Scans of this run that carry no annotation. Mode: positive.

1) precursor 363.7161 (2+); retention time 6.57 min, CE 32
-----
70.0652 ... 34
72.0807 ... 13
84.0441 ... 12
86.0963 ... 23
87.0555 ... 36
88.0391 ... 8
112.0872 ... 12
115.0503 ... 12
116.0707 ... 100
132.0770 ... 37
136.0399 ... 10
184.0736 ... 8
209.0543 ... 9
225.1711 ... 11
226.0817 ... 16
229.1544 ... 8
239.1519 ... 20
243.1078 ... 18
256.1753 ... 9
263.1038 ... 18
280.1292 ... 11
297.6895 ... 13
325.6845 ... 16
346.1963 ... 30
346.6915 ... 33
385.2547 ... 43
386.2586 ... 7
484.3261 ... 47
-----

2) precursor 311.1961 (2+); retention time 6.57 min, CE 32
-----
69.0700 ... 9
93.0446 ... 2
110.0711 ... 16
220.1453 ... 2
222.1530 ... 2
238.1710 ... 2
247.1808 ... 6
247.6789 ... 2
248.6806 ... 2
256.1855 ... 33
256.6846 ... 12
265.1913 ... 38
265.6933 ... 9
279.1880 ... 24
279.6869 ... 11
288.1936 ... 77
288.6956 ... 27
296.9147 ... 2
302.1909 ... 11
302.6931 ... 4
311.1976 ... 100
334.2398 ... 5
352.2508 ... 5
402.3005 ... 4
461.3117 ... 2
466.3236 ... 2
-----

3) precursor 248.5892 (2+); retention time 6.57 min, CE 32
-----
70.0651 ... 33
72.9368 ... 17
84.9594 ... 50
86.0969 ... 20
94.2841 ... 17
143.0391 ... 14
174.9001 ... 24
178.0707 ... 19
180.2381 ... 20
185.9073 ... 18
185.9956 ... 21
186.9743 ... 18
187.0733 ... 66
202.8933 ... 19
203.5740 ... 38
204.9853 ... 18
205.0727 ... 18
212.5787 ... 28
217.0392 ... 24
220.9063 ... 27
230.1407 ... 18
234.9531 ... 45
235.0494 ... 24
239.5837 ... 21
248.5880 ... 100
-----

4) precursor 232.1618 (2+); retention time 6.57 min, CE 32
-----
55.0549 ... 10
69.7620 ... 7
84.0810 ... 17
85.0287 ... 78
86.0959 ... 10
100.1139 ... 9
138.6081 ... 7
143.0704 ... 35
166.1222 ... 14
167.6142 ... 8
173.0822 ... 21
174.1239 ... 25
183.9127 ... 100
185.9278 ... 11
188.1184 ... 27
199.9456 ... 19
201.0451 ... 15
201.1638 ... 14
201.9236 ... 21
202.1334 ... 14
203.9384 ... 12
213.9621 ... 15
217.9527 ... 38
219.0270 ... 16
223.1589 ... 23
235.9854 ... 8
302.7976 ... 11
391.2707 ... 12
-----

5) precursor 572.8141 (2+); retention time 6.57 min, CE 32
-----
84.0444 ... 80
84.0810 ... 24
86.0965 ... 100
101.0712 ... 29
102.0545 ... 12
110.0712 ... 61
120.0808 ... 30
126.0553 ... 16
129.0669 ... 9
129.1021 ... 50
131.1186 ... 32
136.0760 ... 9
138.0553 ... 13
144.0655 ... 11
186.0803 ... 15
201.1237 ... 29
225.1252 ... 14
226.1188 ... 11
231.0982 ... 15
242.1509 ... 34
243.1388 ... 11
261.1549 ... 10
274.0922 ... 14
332.1932 ... 17
563.8167 ... 19
564.3011 ... 15
903.4720 ... 32
904.4755 ... 13
-----

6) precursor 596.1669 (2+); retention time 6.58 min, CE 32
-----
84.0445 ... 66
84.0811 ... 22
86.0963 ... 57
101.0708 ... 23
102.0555 ... 11
110.0714 ... 71
120.0810 ... 10
126.0556 ... 12
129.0669 ... 9
129.1022 ... 32
130.0502 ... 9
136.0757 ... 33
138.0553 ... 11
144.0662 ... 9
147.0760 ... 12
185.1644 ... 7
186.0788 ... 8
201.1222 ... 21
227.1437 ... 6
235.1449 ... 6
274.0925 ... 9
302.7823 ... 6
596.1656 ... 100
692.3696 ... 7
698.0384 ... 6
808.4078 ... 6
1169.3721 ... 26
1170.3285 ... 14
-----

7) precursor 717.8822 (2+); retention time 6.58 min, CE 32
-----
101.0709 ... 38
102.0549 ... 23
110.0717 ... 98
120.0811 ... 20
129.1022 ... 72
130.0502 ... 19
136.0757 ... 49
140.0705 ... 27
147.0762 ... 31
185.1652 ... 96
201.1252 ... 20
213.1599 ... 24
231.0972 ... 18
241.0829 ... 18
259.0915 ... 19
460.2804 ... 19
669.0145 ... 47
696.0999 ... 19
704.0400 ... 100
717.8826 ... 97
812.1501 ... 38
812.4169 ... 24
812.6793 ... 18
839.9044 ... 46
840.1915 ... 44
840.4494 ... 25
844.4218 ... 38
844.9647 ... 21
-----

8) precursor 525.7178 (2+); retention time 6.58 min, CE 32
-----
84.0445 ... 50
87.0556 ... 12
90.0550 ... 21
102.0553 ... 11
110.0714 ... 100
167.0823 ... 11
170.0440 ... 10
187.0711 ... 19
195.0803 ... 32
204.0976 ... 17
213.0864 ... 17
241.0821 ... 27
256.1465 ... 10
304.1371 ... 10
324.1401 ... 20
361.1554 ... 20
361.6495 ... 54
362.1498 ... 12
397.1688 ... 35
397.6660 ... 9
405.6797 ... 37
406.1823 ... 12
439.1603 ... 12
607.2560 ... 8
661.2702 ... 8
847.3333 ... 20
961.3671 ... 8
962.3651 ... 27
-----

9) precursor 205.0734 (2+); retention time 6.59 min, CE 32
-----
65.0103 ... 3
83.9297 ... 4
84.0442 ... 11
84.9598 ... 9
119.9485 ... 3
120.0820 ... 3
127.9566 ... 16
128.9983 ... 4
141.9353 ... 5
144.9579 ... 5
145.9667 ... 22
147.0091 ... 4
149.0240 ... 12
159.9462 ... 10
163.9785 ... 5
172.9868 ... 30
173.9624 ... 4
176.9801 ... 6
177.0417 ... 6
177.9564 ... 34
187.0020 ... 12
188.0701 ... 6
190.9963 ... 100
191.9719 ... 33
218.6136 ... 4
-----

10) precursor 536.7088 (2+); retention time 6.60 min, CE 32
-----
84.0445 ... 100
84.0809 ... 27
86.0964 ... 50
88.0392 ... 12
101.0710 ... 32
102.0548 ... 25
110.0714 ... 89
120.0807 ... 26
129.0669 ... 14
129.1021 ... 28
130.0498 ... 9
136.0756 ... 68
137.0792 ... 13
147.0766 ... 10
159.0752 ... 12
201.1234 ... 48
235.1451 ... 24
236.1478 ... 8
263.1402 ... 9
412.1420 ... 9
416.6682 ... 14
420.2446 ... 9
536.7111 ... 61
633.3152 ... 8
675.3188 ... 14
675.6459 ... 14
675.9766 ... 9
681.6469 ... 9
-----

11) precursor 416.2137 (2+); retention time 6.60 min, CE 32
-----
70.0652 ... 4
72.0809 ... 50
84.0805 ... 2
86.0962 ... 3
110.0707 ... 4
112.0869 ... 3
115.0863 ... 4
128.0699 ... 4
129.1018 ... 3
141.1029 ... 8
169.0976 ... 5
170.0811 ... 4
175.1191 ... 2
187.1078 ... 100
188.1113 ... 4
215.1028 ... 25
239.1505 ... 7
256.1755 ... 2
269.1506 ... 2
274.1882 ... 11
287.1349 ... 7
403.2308 ... 41
404.2283 ... 5
407.2176 ... 3
518.2538 ... 17
519.2630 ... 5
617.3255 ... 25
618.3263 ... 7
-----

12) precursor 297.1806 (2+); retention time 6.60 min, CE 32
-----
73.0468 ... 3
81.0703 ... 3
99.0804 ... 2
150.0776 ... 3
225.0416 ... 2
226.6492 ... 5
258.6559 ... 3
261.1488 ... 2
265.0194 ... 6
266.9916 ... 3
281.0508 ... 22
283.0303 ... 19
285.0469 ... 2
299.0616 ... 100
300.0637 ... 8
479.3136 ... 2
-----

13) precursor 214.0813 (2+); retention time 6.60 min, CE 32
-----
55.9351 ... 7
84.0441 ... 8
85.0284 ... 7
86.0316 ... 6
91.4674 ... 4
111.5312 ... 3
120.1206 ... 4
141.0005 ... 6
168.0477 ... 7
168.9256 ... 14
175.0732 ... 4
183.9122 ... 100
184.9163 ... 4
185.9271 ... 14
186.9361 ... 6
199.9442 ... 4
201.9229 ... 40
203.9394 ... 20
216.2143 ... 5
217.9541 ... 15
219.9330 ... 8
-----

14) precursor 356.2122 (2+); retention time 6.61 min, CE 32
-----
56.0498 ... 19
74.0601 ... 100
84.0446 ... 46
84.0810 ... 7
86.0965 ... 7
102.0553 ... 8
109.8742 ... 7
120.0810 ... 14
139.7177 ... 6
140.0709 ... 14
168.0668 ... 8
185.0929 ... 16
203.1021 ... 37
231.0975 ... 13
304.5768 ... 7
316.6816 ... 10
338.1970 ... 9
347.2064 ... 10
352.2460 ... 14
418.3031 ... 7
436.3065 ... 24
437.3264 ... 8
463.3061 ... 7
481.3265 ... 89
482.3314 ... 11
592.3643 ... 11
610.3698 ... 65
611.3654 ... 18
-----

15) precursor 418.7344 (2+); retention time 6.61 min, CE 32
-----
67.2588 ... 16
84.0450 ... 14
84.0812 ... 31
86.0962 ... 32
110.0720 ... 84
112.1118 ... 26
129.1031 ... 28
133.4735 ... 15
136.0769 ... 20
209.1296 ... 21
227.1389 ... 100
251.7878 ... 16
418.7314 ... 49
582.3330 ... 37
787.5637 ... 16
-----

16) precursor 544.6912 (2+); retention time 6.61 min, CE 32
-----
84.0443 ... 84
84.0809 ... 45
86.0963 ... 96
87.0999 ... 13
101.0707 ... 21
102.0548 ... 33
110.0714 ... 100
119.0491 ... 10
120.0813 ... 22
129.0669 ... 14
129.1028 ... 49
130.0497 ... 20
136.0757 ... 98
147.0767 ... 12
156.0775 ... 13
156.5465 ... 9
185.1651 ... 13
201.1212 ... 15
235.1436 ... 40
263.1365 ... 21
380.6210 ... 12
429.1523 ... 12
443.1498 ... 10
500.6581 ... 18
501.1657 ... 12
509.1764 ... 28
535.7730 ... 25
-----

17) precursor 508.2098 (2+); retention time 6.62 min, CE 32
-----
74.0601 ... 7
86.0965 ... 25
88.0394 ... 10
102.0548 ... 6
110.0715 ... 36
120.0657 ... 28
130.0656 ... 18
141.1022 ... 8
156.0766 ... 5
156.1023 ... 12
159.0920 ... 9
183.1143 ... 4
201.1236 ... 100
202.1264 ... 7
229.1191 ... 10
235.0826 ... 4
253.0931 ... 16
349.1269 ... 5
350.1122 ... 4
367.1337 ... 5
368.1222 ... 5
434.6812 ... 6
482.1634 ... 12
668.2454 ... 5
710.2801 ... 5
787.2983 ... 12
788.3054 ... 3
896.3642 ... 4
-----

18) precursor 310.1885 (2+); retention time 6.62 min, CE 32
-----
69.0699 ... 7
81.0700 ... 3
110.0713 ... 18
147.0759 ... 2
156.0766 ... 2
212.1413 ... 3
246.1720 ... 5
246.6716 ... 2
255.1778 ... 28
255.6778 ... 11
264.1244 ... 2
264.1836 ... 30
264.6831 ... 7
269.1770 ... 3
278.1804 ... 29
278.6790 ... 12
287.1858 ... 74
287.6876 ... 30
296.9174 ... 2
301.1839 ... 10
301.6855 ... 4
310.1896 ... 100
332.2235 ... 3
350.2322 ... 4
400.2817 ... 2
418.2899 ... 2
441.2859 ... 2
464.3035 ... 2
-----

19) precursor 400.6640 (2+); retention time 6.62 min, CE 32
-----
69.0703 ... 6
74.0602 ... 9
84.0452 ... 6
86.0965 ... 100
110.0714 ... 35
120.0815 ... 4
159.0923 ... 3
188.0719 ... 5
203.1046 ... 9
204.1066 ... 5
231.0993 ... 6
253.0961 ... 8
340.1281 ... 3
350.1122 ... 5
368.1218 ... 9
400.6634 ... 8
457.1771 ... 6
483.1473 ... 8
568.3604 ... 6
569.3578 ... 16
687.2300 ... 13
-----

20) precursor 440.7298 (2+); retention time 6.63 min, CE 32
-----
70.0650 ... 19
72.0807 ... 17
84.0807 ... 34
86.0963 ... 49
110.0708 ... 92
112.1122 ... 24
114.0536 ... 17
120.0812 ... 20
129.1023 ... 28
156.0768 ... 16
180.3448 ... 13
185.5353 ... 13
201.1256 ... 15
209.1260 ... 16
227.1395 ... 100
284.1721 ... 27
302.7769 ... 21
332.1468 ... 13
418.7345 ... 74
419.2349 ... 28
422.3162 ... 15
436.2378 ... 15
503.5406 ... 15
582.3326 ... 30
837.2776 ... 15
-----

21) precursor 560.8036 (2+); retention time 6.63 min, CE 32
-----
84.0445 ... 18
84.0809 ... 18
86.0965 ... 92
102.0550 ... 12
110.0715 ... 9
129.1023 ... 45
136.0758 ... 40
147.0765 ... 15
185.1647 ... 22
197.1290 ... 22
209.0913 ... 11
213.1596 ... 9
215.1391 ... 100
216.1428 ... 10
225.1250 ... 17
226.1204 ... 20
243.1355 ... 80
261.1216 ... 9
278.1133 ... 9
338.2072 ... 22
356.2174 ... 26
389.2106 ... 15
503.2546 ... 19
649.2970 ... 13
666.3201 ... 45
667.3226 ... 14
765.3897 ... 22
878.4722 ... 11
-----

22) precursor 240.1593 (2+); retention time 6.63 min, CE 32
-----
62.1762 ... 19
68.2474 ... 20
81.0696 ... 61
84.0445 ... 42
84.0807 ... 40
99.0813 ... 24
110.2821 ... 20
112.4101 ... 24
129.0657 ... 47
148.0355 ... 40
181.9175 ... 83
199.9286 ... 28
200.1543 ... 45
222.1506 ... 100
225.9432 ... 28
226.0502 ... 71
227.0241 ... 35
228.0258 ... 27
229.0007 ... 23
242.0373 ... 39
342.7791 ... 20
363.2231 ... 20
366.6839 ... 19
391.0545 ... 18
-----

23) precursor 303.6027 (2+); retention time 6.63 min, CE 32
-----
54.0417 ... 7
59.3456 ... 8
81.0700 ... 17
84.0450 ... 19
93.5921 ... 8
99.0807 ... 27
100.0835 ... 8
124.8612 ... 8
130.0505 ... 15
141.8559 ... 7
196.5745 ... 35
197.0738 ... 12
210.5703 ... 40
248.0851 ... 19
252.0920 ... 33
252.5888 ... 10
266.0898 ... 37
266.5906 ... 9
275.0983 ... 19
286.1223 ... 11
288.9287 ... 11
303.6024 ... 100
573.3687 ... 9
-----

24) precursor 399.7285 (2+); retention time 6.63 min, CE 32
-----
58.0488 ... 11
74.0601 ... 56
84.0448 ... 22
84.0812 ... 11
86.0967 ... 48
101.0712 ... 13
110.0721 ... 40
120.0818 ... 17
140.0718 ... 33
178.1039 ... 11
181.4632 ... 11
185.0946 ... 15
203.1016 ... 83
204.5722 ... 12
231.0985 ... 46
302.7907 ... 22
381.1828 ... 18
399.7318 ... 14
436.2976 ... 21
475.3353 ... 11
481.3289 ... 17
568.3597 ... 100
569.3613 ... 23
697.4143 ... 12
-----

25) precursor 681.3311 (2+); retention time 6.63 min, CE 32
-----
101.0711 ... 64
102.0550 ... 31
129.1024 ... 69
141.0661 ... 61
159.0767 ... 73
187.0722 ... 57
216.0979 ... 56
219.1339 ... 90
226.1188 ... 28
239.1501 ... 25
240.1340 ... 28
244.1295 ... 27
329.1840 ... 25
355.1618 ... 40
558.2784 ... 28
563.2615 ... 35
563.7609 ... 26
572.2682 ... 70
614.8117 ... 47
619.8055 ... 24
620.3034 ... 28
628.8105 ... 83
629.3076 ... 36
672.3301 ... 26
672.8218 ... 25
681.3342 ... 100
928.4368 ... 41
1143.5354 ... 65
-----

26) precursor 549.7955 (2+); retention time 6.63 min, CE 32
-----
84.0442 ... 42
84.0808 ... 48
86.0962 ... 100
88.0397 ... 13
101.0713 ... 18
110.0715 ... 96
129.1022 ... 42
136.0763 ... 28
147.0770 ... 23
157.0977 ... 13
173.1306 ... 10
183.1140 ... 10
187.1448 ... 30
201.1238 ... 25
226.1168 ... 13
511.8942 ... 11
512.2399 ... 11
529.3002 ... 12
532.2816 ... 16
540.7897 ... 91
541.2913 ... 40
570.9509 ... 22
579.9528 ... 12
622.6332 ... 19
622.9690 ... 11
628.6443 ... 16
628.9739 ... 16
767.3538 ... 11
-----

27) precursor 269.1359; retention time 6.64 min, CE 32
-----
84.0798 ... 12
84.9589 ... 12
110.0710 ... 11
123.0415 ... 45
181.0832 ... 100
234.7470 ... 10
-----

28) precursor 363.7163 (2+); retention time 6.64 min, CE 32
-----
70.0652 ... 48
84.0437 ... 10
84.0808 ... 22
86.0966 ... 29
87.0553 ... 39
88.0394 ... 15
112.0865 ... 11
115.0504 ... 10
115.0872 ... 9
116.0705 ... 100
130.0494 ... 11
132.0773 ... 43
136.0387 ... 16
167.0442 ... 11
209.0548 ... 12
226.0831 ... 22
239.1509 ... 45
243.1091 ... 27
263.1071 ... 13
280.1267 ... 13
319.2379 ... 17
325.6819 ... 15
346.2026 ... 23
346.6943 ... 28
385.2583 ... 57
484.3238 ... 52
485.3236 ... 12
596.3509 ... 12
-----

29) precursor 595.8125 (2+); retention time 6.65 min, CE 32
-----
84.0444 ... 98
86.0966 ... 53
101.0711 ... 60
102.0551 ... 27
110.0717 ... 49
136.0758 ... 92
165.0548 ... 44
182.0812 ... 100
200.1038 ... 21
239.1499 ... 91
241.0829 ... 22
247.1065 ... 35
256.1770 ... 58
293.1125 ... 91
369.2608 ... 47
376.7236 ... 26
440.7484 ... 20
505.2763 ... 41
505.7786 ... 19
653.4102 ... 18
681.4053 ... 66
724.4477 ... 33
752.4409 ... 55
852.5103 ... 24
880.5084 ... 74
881.5082 ... 25
1009.5483 ... 29
1169.3375 ... 37
-----

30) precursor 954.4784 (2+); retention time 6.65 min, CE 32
-----
167.1552 ... 2
195.1491 ... 4
213.1601 ... 13
216.0968 ... 2
223.1445 ... 32
224.1487 ... 3
241.1546 ... 10
261.1552 ... 3
295.1395 ... 2
332.1946 ... 3
336.2239 ... 3
442.1943 ... 2
675.3806 ... 3
755.8669 ... 11
756.3574 ... 7
756.8585 ... 2
768.8708 ... 3
769.3800 ... 3
812.4222 ... 4
923.4542 ... 4
923.9662 ... 5
924.4576 ... 3
932.4740 ... 100
932.9745 ... 84
933.4698 ... 34
954.4850 ... 5
1510.6876 ... 8
1511.6814 ... 5
-----

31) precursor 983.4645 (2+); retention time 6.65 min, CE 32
-----
157.0976 ... 2
167.0810 ... 2
185.0919 ... 2
224.1037 ... 3
235.1197 ... 4
301.1399 ... 2
305.1338 ... 2
311.1364 ... 2
319.1398 ... 5
329.1464 ... 3
448.2244 ... 2
504.2208 ... 2
526.2307 ... 2
544.2337 ... 2
553.2611 ... 2
632.3165 ... 2
636.3211 ... 2
817.3934 ... 3
871.4157 ... 3
871.8943 ... 2
892.9339 ... 3
893.4050 ... 2
954.4610 ... 2
974.4467 ... 2
974.9453 ... 4
983.4502 ... 100
1051.5125 ... 8
1052.5077 ... 3
-----

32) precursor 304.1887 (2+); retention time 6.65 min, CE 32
-----
79.9845 ... 24
81.0701 ... 73
84.0445 ... 78
85.0289 ... 34
99.0805 ... 64
130.0503 ... 100
151.1985 ... 22
202.8718 ... 39
218.8696 ... 61
220.8835 ... 56
272.6840 ... 23
277.6642 ... 22
281.1856 ... 49
295.6823 ... 27
-----

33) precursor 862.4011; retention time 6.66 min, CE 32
-----
70.0658 ... 44
84.0438 ... 73
86.0963 ... 74
110.0711 ... 100
138.0567 ... 43
215.8318 ... 57
326.3831 ... 38
495.1459 ... 42
628.3270 ... 51
-----

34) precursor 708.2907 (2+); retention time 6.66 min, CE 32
-----
101.0713 ... 9
105.0662 ... 43
110.0715 ... 100
111.0743 ... 8
120.0807 ... 15
129.1030 ... 32
136.0765 ... 12
156.0764 ... 9
166.0621 ... 12
181.0628 ... 20
195.0890 ... 9
199.0709 ... 8
216.0977 ... 62
217.1031 ... 12
235.1193 ... 21
240.1356 ... 8
319.1410 ... 18
478.2285 ... 11
526.2617 ... 14
526.7605 ... 17
600.2883 ... 11
617.3042 ... 8
626.3090 ... 7
671.2858 ... 8
698.8099 ... 16
699.3077 ... 14
699.8129 ... 13
1052.4813 ... 12
-----

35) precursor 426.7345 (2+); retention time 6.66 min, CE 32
-----
69.7718 ... 20
70.0655 ... 100
86.0963 ... 41
110.0711 ... 91
127.0861 ... 29
136.0769 ... 23
150.0778 ... 46
155.0807 ... 27
213.1229 ... 45
264.1561 ... 37
266.1401 ... 36
310.1679 ... 31
380.2398 ... 41
408.2392 ... 64
-----

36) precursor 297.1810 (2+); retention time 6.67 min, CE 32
-----
73.0471 ... 3
81.0702 ... 3
99.0805 ... 3
225.0426 ... 3
261.1494 ... 3
265.0211 ... 6
266.9913 ... 4
281.0511 ... 19
283.0310 ... 19
285.0472 ... 2
299.0616 ... 100
300.0629 ... 8
-----

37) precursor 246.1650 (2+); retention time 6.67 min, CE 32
-----
70.0653 ... 8
85.0287 ... 9
114.1019 ... 4
120.0808 ... 4
121.0838 ... 6
165.9021 ... 5
167.1199 ... 4
167.9187 ... 8
168.1272 ... 5
168.9249 ... 9
181.1165 ... 4
183.9122 ... 100
185.9287 ... 9
186.9356 ... 6
187.0960 ... 4
188.1206 ... 4
199.9428 ... 30
201.9235 ... 25
203.9377 ... 16
213.9589 ... 35
215.1651 ... 9
217.9539 ... 49
218.1389 ... 5
223.1612 ... 4
228.1577 ... 5
231.9680 ... 23
237.1617 ... 17
237.6620 ... 6
-----

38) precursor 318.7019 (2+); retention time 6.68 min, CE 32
-----
81.0701 ... 12
84.0807 ... 35
91.0543 ... 9
95.0862 ... 11
105.0704 ... 8
110.0714 ... 100
119.0864 ... 13
129.1033 ... 17
130.0868 ... 8
131.0867 ... 8
147.1161 ... 17
156.0770 ... 36
202.8755 ... 11
218.8691 ... 13
220.8852 ... 11
266.1613 ... 24
267.1079 ... 8
275.2018 ... 11
284.1719 ... 45
291.6868 ... 28
292.1744 ... 13
296.1915 ... 11
299.1985 ... 8
300.6911 ... 99
301.1933 ... 39
309.6974 ... 55
310.1965 ... 23
322.9568 ... 10
-----

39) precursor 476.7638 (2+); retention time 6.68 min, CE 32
-----
84.0444 ... 5
84.0810 ... 3
86.0965 ... 100
101.0706 ... 9
110.0713 ... 20
143.1190 ... 9
145.0617 ... 4
156.0770 ... 48
171.1126 ... 21
198.0891 ... 4
216.0981 ... 4
228.1338 ... 5
240.0981 ... 5
269.1594 ... 11
382.2464 ... 4
382.7063 ... 3
420.2258 ... 4
467.7579 ... 4
468.2523 ... 4
476.7622 ... 19
493.2741 ... 4
510.3047 ... 4
571.2816 ... 4
621.3361 ... 3
638.3621 ... 3
782.4139 ... 7
839.4431 ... 14
840.4368 ... 5
-----

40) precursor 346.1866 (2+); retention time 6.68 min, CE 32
-----
60.6240 ... 13
75.0552 ... 11
84.0445 ... 22
110.0713 ... 66
156.0772 ... 100
176.0842 ... 12
221.1034 ... 28
249.1004 ... 30
267.1090 ... 28
279.1727 ... 16
291.6548 ... 16
297.1825 ... 36
310.6599 ... 26
315.1953 ... 65
319.6647 ... 41
320.1646 ... 15
324.1310 ... 32
328.1792 ... 21
333.2067 ... 28
341.1573 ... 32
-----

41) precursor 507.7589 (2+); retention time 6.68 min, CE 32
-----
72.0811 ... 12
84.0449 ... 35
84.0808 ... 20
86.0964 ... 37
102.0555 ... 32
110.0714 ... 100
111.0739 ... 13
114.1022 ... 24
120.0813 ... 10
129.1022 ... 30
136.0760 ... 12
147.1133 ... 12
156.0773 ... 30
195.0776 ... 10
197.1301 ... 11
201.1230 ... 22
241.0842 ... 13
259.0927 ... 10
261.1591 ... 10
324.1188 ... 10
332.1928 ... 25
347.2434 ... 13
431.2654 ... 18
461.2768 ... 28
462.2917 ... 18
463.3248 ... 32
464.3260 ... 10
471.1720 ... 10
-----

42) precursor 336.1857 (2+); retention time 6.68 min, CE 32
-----
86.0964 ... 54
109.0644 ... 27
110.0715 ... 80
119.0497 ... 26
123.0446 ... 42
156.0779 ... 72
165.0552 ... 40
179.1120 ... 26
216.1673 ... 30
218.8670 ... 31
272.1765 ... 31
281.1739 ... 63
302.8041 ... 31
304.1769 ... 100
304.6770 ... 34
308.8973 ... 29
327.1814 ... 70
327.6827 ... 58
475.6006 ... 28
495.2815 ... 25
-----

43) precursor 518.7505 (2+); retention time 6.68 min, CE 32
-----
72.0811 ... 12
84.0443 ... 33
84.0808 ... 35
86.0964 ... 24
88.0402 ... 9
93.0453 ... 9
101.0709 ... 14
102.0557 ... 12
110.0715 ... 100
111.0748 ... 9
120.0811 ... 67
121.0845 ... 11
122.0705 ... 8
129.1027 ... 28
136.0765 ... 23
156.0769 ... 11
201.1253 ... 20
260.1860 ... 8
302.7793 ... 13
436.5648 ... 10
462.2943 ... 9
502.5938 ... 9
511.9283 ... 17
512.2673 ... 14
512.6069 ... 12
518.7559 ... 36
641.8774 ... 9
654.3232 ... 10
-----

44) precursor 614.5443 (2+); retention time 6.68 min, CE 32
-----
86.0967 ... 30
101.0717 ... 13
110.0715 ... 100
111.0743 ... 9
119.0490 ... 10
129.1024 ... 29
136.0754 ... 44
165.0554 ... 10
166.0616 ... 11
182.0814 ... 10
201.1244 ... 11
209.1363 ... 8
228.1109 ... 7
284.1013 ... 11
301.1292 ... 23
570.3248 ... 11
597.2886 ... 9
599.2996 ... 9
602.8174 ... 10
603.2832 ... 7
605.7906 ... 10
610.0543 ... 10
610.2911 ... 23
610.5284 ... 17
713.0018 ... 10
713.6786 ... 7
713.9777 ... 8
714.3455 ... 9
-----

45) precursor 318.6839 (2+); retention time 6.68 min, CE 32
-----
81.0699 ... 12
84.0810 ... 29
85.0281 ... 18
91.0541 ... 9
93.0704 ... 8
95.0855 ... 10
110.0715 ... 92
119.0873 ... 9
129.1021 ... 14
136.0868 ... 8
147.1152 ... 21
156.0761 ... 32
159.1180 ... 13
202.8733 ... 12
218.8682 ... 14
220.8824 ... 16
266.1630 ... 19
275.1975 ... 13
284.1725 ... 34
291.6843 ... 21
292.1729 ... 8
296.1916 ... 13
300.6923 ... 100
301.1916 ... 28
304.9387 ... 8
309.6967 ... 49
310.1951 ... 16
322.9569 ... 15
-----

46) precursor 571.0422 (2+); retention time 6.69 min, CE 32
-----
84.0445 ... 39
84.0810 ... 30
86.0961 ... 9
100.0750 ... 16
101.0709 ... 17
110.0715 ... 90
120.0809 ... 100
129.1023 ... 54
130.0494 ... 10
136.0755 ... 14
145.0977 ... 34
147.0766 ... 11
235.1187 ... 19
460.2768 ... 11
547.2637 ... 12
547.4796 ... 9
550.8727 ... 14
551.0733 ... 26
551.2727 ... 10
564.2794 ... 9
566.7719 ... 13
604.8327 ... 12
605.3175 ... 11
670.3479 ... 9
713.3525 ... 21
713.6829 ... 9
785.8842 ... 10
786.3973 ... 11
-----

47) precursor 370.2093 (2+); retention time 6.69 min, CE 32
-----
84.0446 ... 100
110.0717 ... 57
245.1593 ... 54
315.1507 ... 66
432.9207 ... 61
615.6315 ... 58
-----

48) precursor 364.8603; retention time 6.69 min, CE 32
-----
70.0652 ... 55
84.0438 ... 57
84.0811 ... 68
86.0961 ... 49
116.0713 ... 100
180.8136 ... 53
218.8694 ... 87
286.0402 ... 87
316.0459 ... 85
336.9367 ... 80
354.0718 ... 55
-----

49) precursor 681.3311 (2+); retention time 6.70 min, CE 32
-----
101.0710 ... 55
102.0548 ... 28
110.0717 ... 55
129.1021 ... 90
136.0756 ... 49
141.0660 ... 41
159.0761 ... 53
187.0717 ... 42
216.0970 ... 50
219.1339 ... 66
226.1201 ... 22
239.1508 ... 21
240.1358 ... 27
355.1633 ... 28
563.2649 ... 29
572.2678 ... 60
614.8101 ... 40
615.3024 ... 22
619.8047 ... 22
628.8098 ... 65
629.3105 ... 33
672.3332 ... 26
681.3348 ... 100
794.4026 ... 24
928.4502 ... 32
1015.4770 ... 21
1143.5399 ... 46
1144.5126 ... 21
-----

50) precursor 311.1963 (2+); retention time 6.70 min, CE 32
-----
69.0698 ... 3
109.0639 ... 3
110.0714 ... 18
156.0764 ... 2
213.1459 ... 2
219.1503 ... 4
228.1552 ... 3
233.1837 ... 2
238.1761 ... 3
247.1800 ... 10
247.6796 ... 5
256.1255 ... 2
256.1857 ... 37
256.6848 ... 13
265.1913 ... 38
265.6929 ... 11
279.1884 ... 25
279.6866 ... 13
288.1191 ... 2
288.1939 ... 78
288.6956 ... 30
289.2040 ... 2
302.1914 ... 12
302.6935 ... 4
311.1977 ... 100
402.3042 ... 3
420.3117 ... 2
466.3157 ... 2
-----

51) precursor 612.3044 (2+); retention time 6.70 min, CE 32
-----
86.0965 ... 100
101.0710 ... 33
110.0715 ... 81
129.1024 ... 19
132.1022 ... 24
159.0760 ... 8
183.1129 ... 7
201.1236 ... 75
212.1398 ... 16
229.1188 ... 11
240.1375 ... 8
245.1865 ... 11
251.1495 ... 8
266.1618 ... 8
612.3105 ... 36
658.6827 ... 10
659.0224 ... 7
692.0405 ... 17
692.3729 ... 19
692.7037 ... 8
697.7134 ... 17
698.0460 ... 15
725.3920 ... 7
725.7265 ... 7
734.7250 ... 38
735.0588 ... 46
735.3884 ... 22
984.4868 ... 7
-----

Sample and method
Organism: Homo sapiens
Instrument: Thermo Q Exactive HF-X Orbitrap
Birth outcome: Not-live birth
Clinical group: normal semen quality
Material: seminal plasma
Sample: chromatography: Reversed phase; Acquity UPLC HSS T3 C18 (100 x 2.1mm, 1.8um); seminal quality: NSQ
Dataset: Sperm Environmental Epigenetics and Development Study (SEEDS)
